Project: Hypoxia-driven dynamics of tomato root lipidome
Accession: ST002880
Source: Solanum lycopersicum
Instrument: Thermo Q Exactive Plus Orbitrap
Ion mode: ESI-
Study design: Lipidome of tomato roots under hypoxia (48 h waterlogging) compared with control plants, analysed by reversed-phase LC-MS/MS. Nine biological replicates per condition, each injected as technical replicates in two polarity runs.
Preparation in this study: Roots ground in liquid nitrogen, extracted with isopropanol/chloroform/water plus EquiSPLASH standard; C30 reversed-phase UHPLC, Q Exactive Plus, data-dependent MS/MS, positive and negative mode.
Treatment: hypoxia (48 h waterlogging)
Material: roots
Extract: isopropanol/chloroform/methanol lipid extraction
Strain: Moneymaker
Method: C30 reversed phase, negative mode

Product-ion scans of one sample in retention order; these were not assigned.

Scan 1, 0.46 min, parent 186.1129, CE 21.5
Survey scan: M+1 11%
69.0553 <5.4> 84.0352 <5.6> 99.9243 <8.7> 122.0809 <4.9> 125.0957 <61.4> 127.8880 <9.3> 139.8880 <5.4> 141.9039 <5.7> 142.8970 <11.1> 142.9128 <6.4> 158.8918 <15.0> 186.1128 <100.0>

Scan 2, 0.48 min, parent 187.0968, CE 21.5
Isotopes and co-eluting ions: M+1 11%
97.9297 <4.5> 98.9377 <4.0> 99.9244 <8.5> 100.9321 <4.3> 113.9249 <12.1> 113.9858 <2.8> 115.9189 <4.7> 116.9274 <7.5> 125.0959 <54.2> 126.0999 <4.5> 142.8973 <6.3> 142.9127 <3.7> 143.8980 <10.4> 158.8922 <14.2> 159.8926 <20.3> 187.0969 <100.0>

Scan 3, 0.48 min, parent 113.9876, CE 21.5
68.9942 <100.0> 69.9976 <85.3> 77.8996 <6.4> 97.9299 <86.4> 113.9873 <20.7>

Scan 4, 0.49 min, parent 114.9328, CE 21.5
68.9942 <6.1> 71.0490 <1.7> 84.8990 <1.5> 97.9299 <12.7> 99.9243 <81.0> 114.9327 <100.0>

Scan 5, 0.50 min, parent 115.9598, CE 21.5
70.2840 <10.2> 99.9243 <100.0> 115.9591 <6.2>

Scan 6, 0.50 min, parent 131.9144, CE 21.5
70.0095 <9.8> 99.9243 <14.6> 100.9260 <1.0> 100.9319 <5.1> 115.9194 <100.0>

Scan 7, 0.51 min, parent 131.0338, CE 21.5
69.0296 <5.6> 69.0332 <6.8> 70.9019 <31.2> 85.0643 <10.1> 87.0437 <42.9> 98.9375 <10.2> 99.9244 <75.7> 113.0231 <7.4> 113.9250 <100.0> 131.0339 <19.3>

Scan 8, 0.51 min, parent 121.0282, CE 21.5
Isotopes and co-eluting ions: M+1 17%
54.0278 <4.7> 73.9823 <4.6> 100.9247 <7.1> 121.0281 <100.0>

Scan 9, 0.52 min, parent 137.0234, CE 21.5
71.0578 <19.5> 71.0621 <39.2> 93.0331 <100.0> 99.9242 <15.1> 126.1162 <11.2> 137.0237 <76.7>

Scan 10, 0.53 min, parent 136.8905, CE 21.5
60.9064 <2.7> 93.0330 <22.2> 136.8905 <100.0>

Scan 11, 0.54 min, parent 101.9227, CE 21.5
99.9244 <100.0> 101.9227 <31.1>

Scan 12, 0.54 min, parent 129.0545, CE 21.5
84.9374 <9.4> 84.9835 <100.0> 85.0281 <16.8> 99.9244 <36.8> 100.9322 <12.3> 115.9198 <11.3> 116.9274 <18.9>

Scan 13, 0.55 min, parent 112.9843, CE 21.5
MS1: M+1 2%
68.9942 <100.0> 70.9697 <1.0> 112.9842 <8.9>

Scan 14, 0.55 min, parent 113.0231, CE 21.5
68.9943 <100.0>

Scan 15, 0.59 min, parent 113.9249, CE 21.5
59.9058 <1.2> 68.9943 <16.3> 69.9976 <16.4> 89.0319 <1.0> 97.9299 <13.3> 113.9249 <100.0>

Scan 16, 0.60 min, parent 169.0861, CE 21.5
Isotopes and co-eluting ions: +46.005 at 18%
125.0594 <11.6> 125.0958 <100.0> 169.0862 <43.4>

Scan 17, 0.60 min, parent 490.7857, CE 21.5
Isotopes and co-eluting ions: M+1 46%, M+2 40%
71.0785 <100.0> 71.0827 <69.4> 71.0860 <48.7> 156.0757 <29.5> 192.9292 <45.2> 193.9258 <67.9> 194.0782 <33.0> 224.9267 <33.6> 237.1490 <35.1> 298.8646 <68.9>

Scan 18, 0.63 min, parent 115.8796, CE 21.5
71.0810 <6.2> 99.9243 <100.0> 115.8792 <5.8>

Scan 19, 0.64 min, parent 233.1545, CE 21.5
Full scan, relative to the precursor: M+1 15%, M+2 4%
52.9717 <0.8> 83.0486 <1.7> 188.9410 <1.4> 233.1544 <100.0>

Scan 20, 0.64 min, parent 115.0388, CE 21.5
68.9943 <6.9> 71.0787 <5.6> 71.0826 <3.9> 90.1255 <1.5> 97.9298 <10.5> 99.9244 <100.0> 115.0386 <1.9>

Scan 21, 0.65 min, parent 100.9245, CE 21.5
83.9293 <1.4> 100.9246 <100.0>

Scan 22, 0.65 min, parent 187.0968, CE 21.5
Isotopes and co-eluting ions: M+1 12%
64.0319 <3.0> 99.9244 <6.9> 100.9321 <3.3> 113.9247 <7.8> 115.9194 <3.8> 116.9272 <6.6> 125.0958 <48.9> 142.8973 <9.5> 143.8975 <10.0> 158.8920 <14.2> 159.8925 <17.0> 187.0970 <100.0>

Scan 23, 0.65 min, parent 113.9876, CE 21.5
68.9943 <100.0> 69.9976 <69.7> 97.9300 <69.5> 113.9876 <14.4>

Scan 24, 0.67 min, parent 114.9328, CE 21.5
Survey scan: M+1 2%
68.9942 <6.4> 71.0487 <2.2> 97.9300 <9.8> 99.9243 <73.8> 114.9328 <100.0>

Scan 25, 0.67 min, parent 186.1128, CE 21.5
70.8991 <20.8> 72.9238 <3.6> 99.9235 <3.7> 125.0958 <66.0> 141.9041 <4.0> 142.8968 <7.2> 142.9135 <4.0> 143.0700 <3.8> 158.8917 <11.0> 169.0849 <6.0> 186.1129 <100.0>

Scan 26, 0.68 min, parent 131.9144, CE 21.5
70.0068 <1.9> 70.0108 <7.7> 99.9243 <15.9> 100.9256 <1.2> 100.9318 <4.6> 115.9194 <100.0>

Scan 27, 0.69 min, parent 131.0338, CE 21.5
61.0515 <5.1> 85.0644 <7.6> 87.0435 <48.8> 98.9379 <7.7> 99.9243 <81.0> 100.1382 <4.7> 113.9249 <100.0> 131.0335 <21.2>

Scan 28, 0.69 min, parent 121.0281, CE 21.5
94.0291 <7.8> 100.9246 <6.8> 121.0282 <100.0>

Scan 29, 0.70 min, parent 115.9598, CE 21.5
99.9243 <100.0> 115.9623 <5.6>

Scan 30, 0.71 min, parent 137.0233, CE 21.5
93.0331 <97.8> 137.0232 <100.0>

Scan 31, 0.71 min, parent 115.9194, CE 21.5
99.9244 <12.6> 115.9194 <100.0>

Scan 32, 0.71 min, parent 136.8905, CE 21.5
71.0469 <7.2> 79.8852 <1.7> 92.0589 <2.0> 93.0332 <18.5> 136.8906 <100.0>

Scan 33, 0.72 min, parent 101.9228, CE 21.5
99.9244 <100.0> 101.9226 <31.8>

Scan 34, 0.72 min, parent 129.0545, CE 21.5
71.0426 <52.0> 84.9836 <100.0> 85.0283 <17.5> 99.9242 <64.0> 115.9189 <16.7> 116.9269 <13.1> 129.0541 <15.3>

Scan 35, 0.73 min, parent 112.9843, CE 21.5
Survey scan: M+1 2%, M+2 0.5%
68.9942 <100.0> 70.6189 <1.3> 112.9842 <9.0>

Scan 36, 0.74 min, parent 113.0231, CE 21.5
68.9942 <100.0>

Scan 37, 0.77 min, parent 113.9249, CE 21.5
68.9942 <13.1> 69.9976 <10.6> 97.9298 <12.3> 111.1259 <1.3> 113.9249 <100.0>

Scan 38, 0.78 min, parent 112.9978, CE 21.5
68.9942 <100.0> 69.8906 <3.2>

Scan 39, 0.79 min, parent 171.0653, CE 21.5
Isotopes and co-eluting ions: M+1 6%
97.9297 <42.8> 98.9376 <22.1> 113.9249 <27.0> 114.9328 <38.2> 127.0752 <100.0> 127.9557 <16.7> 136.8907 <23.4> 150.0869 <15.5> 171.0653 <52.4>

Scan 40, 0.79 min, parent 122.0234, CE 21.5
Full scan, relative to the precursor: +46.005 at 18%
52.9935 <13.5> 55.9774 <12.3> 94.0283 <24.0> 122.0238 <100.0>

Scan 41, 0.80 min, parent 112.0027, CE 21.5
68.9943 <100.0> 71.0764 <1.1>

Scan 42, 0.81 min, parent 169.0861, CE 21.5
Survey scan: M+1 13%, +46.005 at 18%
71.0726 <11.7> 71.0789 <32.2> 71.0825 <20.0> 97.0643 <9.6> 106.0916 <10.7> 125.0958 <100.0> 134.8936 <20.3> 169.0861 <51.4>

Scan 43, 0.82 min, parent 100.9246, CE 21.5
99.9244 <41.6> 100.8982 <0.7> 100.9246 <60.6> 100.9321 <100.0> 100.9625 <0.6>

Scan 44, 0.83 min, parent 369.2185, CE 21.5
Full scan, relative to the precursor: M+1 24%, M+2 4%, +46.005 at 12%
53.0071 <11.3> 70.0741 <15.6> 70.0782 <100.0> 112.1401 <11.7> 139.9994 <12.2> 164.1306 <13.7> 164.8377 <21.8> 233.1676 <12.1> 295.1827 <18.9>

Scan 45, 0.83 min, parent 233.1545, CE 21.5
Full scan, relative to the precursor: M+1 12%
57.0332 <1.4> 70.9719 <1.3> 83.0487 <2.0> 99.0073 <2.3> 111.0074 <2.2> 129.0176 <2.9> 136.9414 <1.1> 145.0130 <1.5> 164.9264 <3.2> 188.9420 <1.7> 233.1543 <100.0>

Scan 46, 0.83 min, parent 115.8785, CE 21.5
99.9243 <100.0>

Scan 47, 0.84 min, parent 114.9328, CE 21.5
59.0123 <1.3> 68.9943 <7.6> 71.0124 <4.0> 74.0886 <0.9> 97.9298 <7.8> 99.9244 <94.4> 114.9328 <100.0>

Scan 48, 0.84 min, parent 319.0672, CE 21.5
55.0175 <2.4> 68.9941 <2.9> 73.0280 <3.3> 83.0123 <7.8> 89.0229 <37.6> 96.9917 <1.2> 111.0074 <5.2> 112.9842 <46.6> 136.8934 <1.8> 139.0025 <7.8> 182.8991 <1.2> 185.0447 <1.5> 229.0350 <100.0> 273.0253 <2.5> 275.0773 <4.5> 319.0671 <41.7>

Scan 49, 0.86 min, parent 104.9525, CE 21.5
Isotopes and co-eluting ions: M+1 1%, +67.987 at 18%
69.4457 <83.2> 69.4492 <11.9> 71.5388 <4.7> 76.9575 <87.2> 97.2670 <7.7> 104.9524 <100.0>

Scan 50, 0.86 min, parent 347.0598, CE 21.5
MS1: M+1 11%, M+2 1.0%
68.9942 <6.4> 71.0772 <1.7> 79.9558 <1.3> 92.9265 <7.2> 94.9237 <6.8> 99.0075 <1.6> 111.0075 <1.5> 112.9842 <100.0> 129.0183 <2.7> 142.9973 <1.1> 147.0441 <7.8> 150.8858 <1.1> 152.8825 <4.7> 173.0084 <1.9> 173.0811 <6.4> 210.8419 <19.3> 220.8701 <2.0> 278.8297 <5.6>

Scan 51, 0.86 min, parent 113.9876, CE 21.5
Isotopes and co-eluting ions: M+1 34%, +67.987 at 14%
59.0122 <8.8> 68.9943 <100.0> 69.9976 <99.9> 70.0310 <50.1> 70.0353 <12.9> 71.0122 <14.2> 84.9894 <10.2> 85.9923 <8.2> 96.0359 <6.0> 97.9298 <59.9> 113.9877 <23.6>

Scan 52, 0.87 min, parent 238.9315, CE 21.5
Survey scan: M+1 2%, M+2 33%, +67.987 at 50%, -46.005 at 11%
94.9236 <1.5> 96.9206 <2.1> 96.9586 <2.8> 102.9554 <100.0> 112.9843 <9.4> 154.9177 <1.3> 170.9431 <1.9> 178.8967 <2.6>

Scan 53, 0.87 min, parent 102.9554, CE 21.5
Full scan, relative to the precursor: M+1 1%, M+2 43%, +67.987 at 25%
57.0331 <28.7> 59.0486 <10.1> 70.0748 <16.4> 70.0789 <54.6> 74.9604 <100.0> 101.0692 <5.7> 102.9554 <92.0>

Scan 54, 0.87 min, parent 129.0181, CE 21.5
57.0331 <91.5> 61.9868 <16.3> 67.0174 <100.0> 68.9968 <9.1> 77.0805 <5.9> 85.0280 <35.8> 99.9245 <7.7> 101.0596 <11.6> 129.0181 <35.3>

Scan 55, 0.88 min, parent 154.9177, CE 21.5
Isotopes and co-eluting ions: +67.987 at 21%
94.9236 <4.4> 96.9205 <2.2> 96.9586 <100.0> 154.9177 <6.7>

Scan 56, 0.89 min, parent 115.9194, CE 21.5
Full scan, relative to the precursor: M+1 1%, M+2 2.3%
99.9243 <12.5> 115.9194 <100.0>

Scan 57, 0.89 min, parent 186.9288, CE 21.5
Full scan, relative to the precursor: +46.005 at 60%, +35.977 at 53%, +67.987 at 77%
57.0330 <0.9> 59.0124 <1.8> 71.0123 <2.0> 73.0278 <1.1> 83.0121 <0.5> 87.0072 <1.5> 89.0229 <15.6> 96.9920 <0.5> 102.9555 <6.0> 115.0386 <3.1> 115.0751 <0.6> 118.9407 <12.2> 125.0596 <1.5> 125.0959 <28.4> 126.0993 <0.7> 129.0545 <6.3> 140.8859 <1.3> 143.0704 <1.7> 143.1064 <2.1> 158.9335 <15.6> 169.0857 <1.9> 186.9287 <100.0>

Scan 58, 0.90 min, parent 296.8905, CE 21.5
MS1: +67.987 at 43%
70.0615 <1.4> 70.0659 <1.4> 92.9266 <100.0> 94.9236 <5.7> 96.9206 <2.4> 96.9586 <4.2> 102.9554 <52.9> 112.9844 <1.4> 134.0459 <10.3> 135.0492 <1.0> 160.9145 <9.9> 170.9434 <3.3> 178.8967 <1.7> 228.9024 <7.9> 236.8560 <17.3> 238.8532 <10.5> 260.8734 <46.2> 261.1340 <4.4>

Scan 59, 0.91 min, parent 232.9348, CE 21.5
57.0331 <29.3> 59.0487 <10.2> 71.0124 <12.1> 72.9916 <16.4> 73.0280 <8.5> 83.0124 <16.3> 85.0280 <26.9> 96.9206 <18.0> 96.9587 <53.9> 99.0073 <66.3> 101.0230 <9.5> 103.0387 <21.5> 111.0074 <45.1> 115.0024 <27.3> 117.0545 <11.4> 129.0181 <100.0> 142.9974 <13.0> 145.0132 <25.9> 161.0447 <10.7> 164.9465 <30.8> 173.0082 <11.7> 186.9287 <75.9>

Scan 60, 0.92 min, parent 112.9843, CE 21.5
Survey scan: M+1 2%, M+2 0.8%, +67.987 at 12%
53.7032 <2.7> 68.9942 <100.0> 70.3163 <8.7> 70.3205 <13.4> 84.9892 <11.3> 112.9840 <14.6>

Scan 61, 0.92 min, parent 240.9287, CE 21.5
57.0331 <6.6> 70.0451 <1.6> 70.0492 <8.9> 73.0280 <1.4> 83.0124 <1.2> 85.0281 <8.7> 96.9584 <1.6> 99.0073 <22.9> 104.9525 <57.4> 111.0074 <5.9> 112.9864 <9.3> 129.0180 <100.0> 142.9976 <16.9> 145.0132 <4.1> 147.0288 <1.7> 173.0082 <76.2> 173.0809 <2.3> 191.0189 <67.7> 197.1542 <2.3> 205.0347 <52.1> 208.9853 <28.8> 221.2661 <1.2>

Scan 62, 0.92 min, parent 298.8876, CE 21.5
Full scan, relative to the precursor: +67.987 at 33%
92.9266 <2.5> 94.9236 <100.0> 96.9208 <1.4> 96.9587 <5.8> 102.9554 <26.9> 104.9525 <27.1> 112.9847 <1.4> 162.9116 <8.2> 170.9434 <1.8> 172.9406 <1.4> 175.0244 <1.0> 230.8997 <8.3> 238.8533 <6.3> 260.8733 <43.6> 261.1351 <2.4> 262.8694 <10.9>

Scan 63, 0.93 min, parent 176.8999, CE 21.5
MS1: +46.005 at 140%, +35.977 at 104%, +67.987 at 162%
70.0919 <1.0> 70.0960 <4.5> 92.9266 <3.4> 96.9585 <2.7> 118.9408 <0.7> 118.9680 <1.5> 132.8736 <2.7> 133.0283 <0.7> 133.0645 <0.7> 133.8721 <1.2> 162.0313 <5.5> 176.8998 <100.0>
